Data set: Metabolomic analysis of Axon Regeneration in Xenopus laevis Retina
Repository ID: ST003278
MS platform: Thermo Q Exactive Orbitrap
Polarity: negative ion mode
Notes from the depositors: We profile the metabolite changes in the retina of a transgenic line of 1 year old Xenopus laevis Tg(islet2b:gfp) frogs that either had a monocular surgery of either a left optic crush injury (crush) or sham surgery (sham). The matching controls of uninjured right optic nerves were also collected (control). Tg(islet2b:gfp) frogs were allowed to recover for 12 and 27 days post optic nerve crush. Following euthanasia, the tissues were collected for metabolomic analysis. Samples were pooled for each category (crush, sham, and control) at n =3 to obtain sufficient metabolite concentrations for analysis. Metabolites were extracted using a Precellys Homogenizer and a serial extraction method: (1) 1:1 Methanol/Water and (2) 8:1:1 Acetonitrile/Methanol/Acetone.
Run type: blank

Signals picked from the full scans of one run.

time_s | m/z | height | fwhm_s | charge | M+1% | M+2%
90 | 335.8621 | 8.9e3 | 11 | - | - | -
90 | 224.8265 | 5.4e3 | 42 | - | - | -
90 | 90.9931 | 5.0e3 | 23 | - | - | -
90 | 132.8825 | 5.0e3 | 37 | - | - | -
90 | 329.1313 | 3.7e3 | 31 | - | - | -
90 | 182.9207 | 3.1e3 | 21 | - | - | -
90 | 134.8731 | 3.1e3 | 16 | - | - | -
90 | 236.9293 | 3.0e3 | 16 | - | - | -
92 | 166.9070 | 3.9e3 | 33 | - | - | -
94 | 212.8815 | 4.6e3 | 54 | - | - | -
94 | 218.0985 | 3.2e3 | 15 | - | - | -
94 | 251.1148 | 2.9e3 | 16 | - | - | -
97 | 223.8777 | 4.7e3 | 80 | - | - | -
97 | 296.9813 | 4.4e3 | 54 | - | - | -
97 | 199.9206 | 3.3e3 | 38 | - | - | -
99 | 155.8698 | 1.3e4 | 17 | - | - | -
99 | 104.9526 | 7.9e3 | 29 | - | - | -
99 | 158.8737 | 7.1e3 | 71 | - | - | -
99 | 90.9790 | 7.0e3 | 42 | - | - | -
99 | 210.0709 | 4.9e3 | 87 | - | - | -
99 | 161.8839 | 4.7e3 | 33 | - | - | -
99 | 232.0740 | 3.8e3 | 26 | - | - | -
99 | 140.0043 | 3.8e3 | 21 | - | - | -
99 | 195.0043 | 3.5e3 | 33 | - | - | -
99 | 182.8924 | 3.4e3 | 45 | - | - | -
99 | 186.9816 | 2.8e3 | 12 | - | - | -
102 | 172.1487 | 5.8e3 | 82 | - | - | -
102 | 94.0034 | 5.4e3 | 76 | - | - | -
102 | 189.8919 | 4.6e3 | 14 | - | - | -
102 | 286.0725 | 4.3e3 | 69 | - | - | -
102 | 423.2225 | 4.3e3 | 111 | - | - | -
102 | 181.8767 | 3.9e3 | 26 | - | - | -
102 | 208.0589 | 3.4e3 | 54 | - | - | -
102 | 174.9814 | 3.0e3 | 51 | - | - | -
102 | 452.9976 | 2.8e3 | 14 | - | - | -
102 | 223.0194 | 2.5e3 | 9 | - | - | -
104 | 158.8697 | 9.7e3 | 14 | - | - | -
104 | 171.8312 | 4.9e3 | 40 | - | - | -
104 | 202.8694 | 4.0e3 | 30 | - | - | -
104 | 212.8983 | 3.9e3 | 17 | - | - | -
104 | 423.0072 | 3.9e3 | 31 | - | - | -
104 | 112.9522 | 3.8e3 | 36 | - | - | -
104 | 729.0541 | 3.5e3 | 37 | - | - | -
106 | 665.0414 | 3.7e3 | 71 | - | - | -
108 | 155.8764 | 1.3e4 | 24 | - | - | -
108 | 172.1093 | 1.0e4 | 43 | - | - | -
108 | 172.1032 | 5.2e3 | 29 | - | - | -
108 | 215.1316 | 3.0e3 | 32 | - | - | -
113 | 223.0020 | 1.2e4 | 31 | - | - | -
113 | 132.8258 | 5.7e3 | 61 | - | - | -
113 | 265.8508 | 4.5e3 | 11 | - | - | -
113 | 238.9314 | 4.5e3 | 10 | - | - | -
113 | 364.0529 | 4.1e3 | 63 | - | - | -
113 | 238.8580 | 3.8e3 | 57 | - | - | -
113 | 312.1024 | 3.5e3 | 36 | - | - | -
113 | 382.0997 | 3.5e3 | 89 | - | - | -
113 | 451.0383 | 3.3e3 | 23 | - | - | -
113 | 373.2145 | 3.2e3 | 15 | - | - | -
113 | 155.0140 | 3.0e3 | 38 | - | - | -
116 | 155.8702 | 1.9e4 | 24 | - | - | -
116 | 148.9055 | 1.7e4 | 17 | - | - | -
116 | 182.8960 | 1.6e4 | 17 | - | - | -
116 | 264.1354 | 1.5e4 | 42 | - | - | -
116 | 172.0268 | 1.4e4 | 22 | - | - | -
116 | 188.9324 | 1.2e4 | 15 | - | - | -
116 | 258.9158 | 1.1e4 | 15 | - | - | -
116 | 179.8790 | 1.0e4 | 31 | - | - | -
116 | 200.9128 | 9.8e3 | 17 | - | - | -
116 | 126.8798 | 9.7e3 | 15 | - | - | -
116 | 156.8702 | 8.5e3 | 40 | - | - | -
116 | 218.0873 | 7.2e3 | 12 | - | - | -
116 | 199.8229 | 6.9e3 | 24 | - | - | -
116 | 247.8900 | 5.3e3 | 50 | - | - | -
116 | 269.9865 | 5.0e3 | 43 | - | - | -
116 | 174.8640 | 4.9e3 | 66 | - | - | -
116 | 161.8841 | 4.7e3 | 44 | - | - | -
116 | 276.1101 | 4.6e3 | 59 | - | - | -
116 | 113.0163 | 4.1e3 | 66 | - | - | -
116 | 247.1279 | 3.9e3 | 32 | - | - | -
116 | 160.8719 | 3.7e3 | 80 | - | - | -
116 | 185.8447 | 3.6e3 | 36 | - | - | -
116 | 112.9887 | 3.5e3 | 23 | - | - | -
116 | 233.1122 | 3.5e3 | 36 | - | - | -
116 | 97.8975 | 3.4e3 | 29 | - | - | -
116 | 330.0919 | 3.3e3 | 45 | - | - | -
116 | 419.2201 | 3.0e3 | 49 | - | - | -
119 | 141.8670 | 4.7e3 | 89 | - | - | -
123 | 90.9934 | 1.1e4 | 38 | - | - | -
125 | 210.9000 | 9.6e3 | 59 | - | - | -
125 | 206.9880 | 3.6e3 | 14 | - | - | -
125 | 202.8693 | 2.7e3 | 18 | - | - | -
127 | 112.9868 | 1.5e4 | 19 | - | - | -
127 | 172.1101 | 1.5e4 | 10 | - | - | -
127 | 172.0632 | 1.4e4 | 42 | - | - | -
127 | 173.0954 | 4.4e3 | 17 | - | - | -
130 | 102.9556 | 1.9e4 | 12 | - | - | -
130 | 148.9055 | 1.6e4 | 19 | - | - | -
130 | 165.8356 | 3.4e3 | 29 | - | - | -
133 | 156.9957 | 1.5e4 | 98 | - | - | -
133 | 161.8644 | 1.4e4 | 14 | - | - | -
